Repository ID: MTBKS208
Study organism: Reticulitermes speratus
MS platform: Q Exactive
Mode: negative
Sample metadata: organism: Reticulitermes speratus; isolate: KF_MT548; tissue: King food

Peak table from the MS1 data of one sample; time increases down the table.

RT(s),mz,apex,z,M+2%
2190,691.7774,8.1e3,-,-
2191,584.7506,2.5e4,-,-
2191,496.7932,2.4e4,-,-
2191,660.7134,1.1e4,-,-
2191,438.8168,1.1e4,-,-
2191,566.7773,1.0e4,-,-
2191,570.7719,1.0e4,-,-
2191,620.8497,9.9e3,-,-
2191,416.8483,9.9e3,-,-
2191,654.7336,9.1e3,-,-
2193,511.7952,7.4e4,1,-
2193,557.8373,7.3e4,-,-
2193,498.7880,7.2e4,1,-
2193,352.8556,4.4e4,-,-
2193,539.7910,4.1e4,1,-
2193,553.8430,3.3e4,-,-
2193,529.8056,2.9e4,-,-
2193,553.7464,2.8e4,-,-
2193,420.8425,2.3e4,-,-
2193,568.7759,2.3e4,-,-
2193,537.7719,1.9e4,-,-
2193,465.7892,1.8e4,-,-
2193,436.8175,1.7e4,-,-
2193,586.7458,1.7e4,-,-
2193,652.7391,1.6e4,-,-
2193,467.7888,1.5e4,-,-
2193,390.8725,1.4e4,-,-
2193,509.8012,1.4e4,-,-
2193,366.9075,1.4e4,-,-
2193,582.7511,1.3e4,-,-
2193,621.7343,1.3e4,-,-
2193,463.7713,1.2e4,-,-
2193,549.7512,1.1e4,-,-
2193,479.7453,1.1e4,-,-
2193,595.7578,9.7e3,-,-
2193,474.8447,9.3e3,-,-
2193,472.8551,8.2e3,-,-
2195,507.8008,2.0e4,-,-
2195,607.7786,1.5e4,-,-
2195,533.7777,1.4e4,-,-
2195,623.7528,1.3e4,-,-
2195,537.7956,1.1e4,-,-
2197,726.5495,3.4e4,1,-
2197,816.6174,2.4e4,-,-
2197,558.8064,8.4e3,-,-
2204,750.5494,6.9e4,1,-
2206,916.5744,2.0e4,1,-
2206,900.6025,1.2e4,1,-
2208,796.5538,1.2e4,-,-
2210,352.8554,4.1e4,-,-
2217,726.5496,8.3e4,-,-
2219,904.5139,6.5e4,-,-
2219,439.4183,3.8e4,-,-
2219,236.9300,1.1e4,-,-
2219,570.8347,9.7e3,-,-
2221,252.9173,1.4e4,-,-
2221,425.9925,8.5e3,-,-
2224,533.7778,8.4e4,-,-
2224,299.9204,8.4e4,1,-
2224,390.8725,7.9e4,-,-
2224,348.8613,6.5e4,-,-
2224,362.8774,5.9e4,1,-
2224,420.8431,5.8e4,-,-
2224,652.7377,5.6e4,-,-
2224,399.8566,5.5e4,-,-
2224,436.8175,5.4e4,-,-
2224,463.7709,5.3e4,-,-
2224,537.7719,5.3e4,-,-
2224,366.9075,5.1e4,-,-
2224,367.9086,4.7e4,-,-
2224,432.8228,4.1e4,-,-
2224,621.7342,3.9e4,-,-
2224,610.5457,3.6e4,-,-
2224,504.8055,3.3e4,1,-
2224,384.0570,3.0e4,-,-
2224,232.9317,3.0e4,-,-
2224,596.7608,2.8e4,-,-
2224,416.8489,2.3e4,-,-
2224,385.8808,2.1e4,-,-
2224,342.0092,1.9e4,-,-
2224,359.9757,1.9e4,-,-
2224,412.8540,1.8e4,-,-
2224,229.9378,1.8e4,-,-
2224,521.8171,1.7e4,-,-
2224,588.7676,1.5e4,-,-
2224,551.8067,1.5e4,-,-
2224,388.8788,1.5e4,-,-
2224,514.7992,1.3e4,-,-
2224,309.8583,9.1e3,-,-
2224,257.9144,8.6e3,-,-
2224,521.2177,8.3e3,-,-
2226,307.8573,2.7e4,-,-
2226,257.9204,1.9e4,-,-
2226,488.8301,1.6e4,-,-
2226,455.8057,1.2e4,-,-
2226,273.8943,1.2e4,-,-
2226,484.8364,1.1e4,-,-
2226,237.9311,9.2e3,-,-
2228,244.9863,2.3e4,-,-
2228,378.9831,1.6e4,-,-
2228,489.8120,1.0e4,-,-
2232,880.5138,4.6e4,-,-
2232,896.4871,2.8e4,-,-
2232,864.5395,1.9e4,-,-
2236,512.7982,5.6e4,-,-
2236,420.8430,5.0e4,-,-
2236,436.8171,3.7e4,-,-
2236,269.1408,9.6e3,-,-
2241,828.5220,3.2e4,-,-
2241,572.4574,1.7e4,-,-
2241,573.4511,1.4e4,-,-
2241,712.5704,1.4e4,-,-
2241,617.4595,1.1e4,-,-
2246,571.4537,4.8e4,-,-
2252,242.9397,1.1e4,-,-
2254,562.8176,2.2e4,-,-
2254,302.8403,1.5e4,-,-
2254,642.7684,1.1e4,-,-
2254,738.7588,1.1e4,-,-
2254,691.7779,9.3e3,-,-
2254,701.7358,8.8e3,-,-
2254,576.7784,8.1e3,-,-
2257,404.8662,1.1e4,-,-
2257,362.9429,1.0e4,-,-
2259,535.8114,8.2e3,-,-
2264,792.6177,2.5e4,-,-
2264,548.7703,1.7e4,-,-
2264,393.1742,1.2e4,-,-
2264,619.7954,8.5e3,-,-
2266,609.5617,2.2e4,-,-
2268,446.9053,8.2e3,-,-
2270,509.8011,7.7e4,-,-
2270,525.8112,6.7e4,-,-
2270,348.8612,6.3e4,-,-
2270,568.7762,6.3e4,-,-
2270,555.8419,5.7e4,-,-
2270,366.9075,5.2e4,-,-
2270,549.7517,5.0e4,-,-
2270,586.7458,4.9e4,-,-
2270,420.8432,4.8e4,-,-
2270,390.8726,4.7e4,-,-
2270,436.8171,3.4e4,-,-
2270,432.8232,3.2e4,-,-
2270,307.8574,3.1e4,-,-
2270,416.8491,2.8e4,-,-
2270,536.7954,2.2e4,-,-
2270,371.0071,1.1e4,-,-
2270,458.8596,1.0e4,-,-
2270,536.8876,9.4e3,-,-
2270,275.8809,9.4e3,-,-
2272,392.9245,8.3e3,-,-
2280,818.6334,2.8e4,-,-
2280,546.8429,2.1e4,-,-
2280,646.7800,1.5e4,-,-
2280,648.7790,9.5e3,-,-
2280,904.6841,8.7e3,-,-
2280,701.7363,8.6e3,-,-
2282,358.8532,2.8e4,-,-
2282,427.8580,1.2e4,-,-
2284,436.8172,8.4e4,-,-
2284,566.7766,7.5e4,1,-
2284,367.9088,7.5e4,-,-
2284,668.7103,7.4e4,-,-
2284,621.7342,7.0e4,-,-
2284,395.7831,6.8e4,-,-
2284,543.7848,6.7e4,-,-
2284,637.7081,6.5e4,-,-
2284,512.8388,6.3e4,-,-
2284,483.8363,6.2e4,1,-
2284,441.7892,6.1e4,-,-
2284,416.8490,5.8e4,-,-
2284,432.8231,5.7e4,-,-
2284,656.7186,5.6e4,-,-
2284,654.7313,5.3e4,-,-
2284,323.9985,5.3e4,-,-
2284,505.8060,4.8e4,-,-
2284,257.9203,4.4e4,-,-
2284,467.8446,4.3e4,-,-
2284,350.8599,4.3e4,-,-
2284,650.7394,4.2e4,-,-
2284,504.8054,4.1e4,-,-
2284,596.7608,4.0e4,-,-
2284,412.8673,3.9e4,-,-
2284,634.7646,3.8e4,-,-
2284,591.7642,3.6e4,-,-
2284,413.7937,3.6e4,-,-
2284,281.9517,3.5e4,-,-
2284,571.8894,3.4e4,-,-
2284,593.7645,3.4e4,1,-
2284,720.7252,3.2e4,-,-
2284,232.9324,3.0e4,-,-
2284,419.9873,2.9e4,-,-
2284,276.8915,2.9e4,-,-
2284,239.9502,2.9e4,-,-
2284,328.9054,2.7e4,-,-
2284,360.8534,2.5e4,-,-
2284,274.8913,2.2e4,-,-
2284,252.9173,2.0e4,-,-
2284,401.8546,2.0e4,-,-
2284,409.8703,2.0e4,-,-
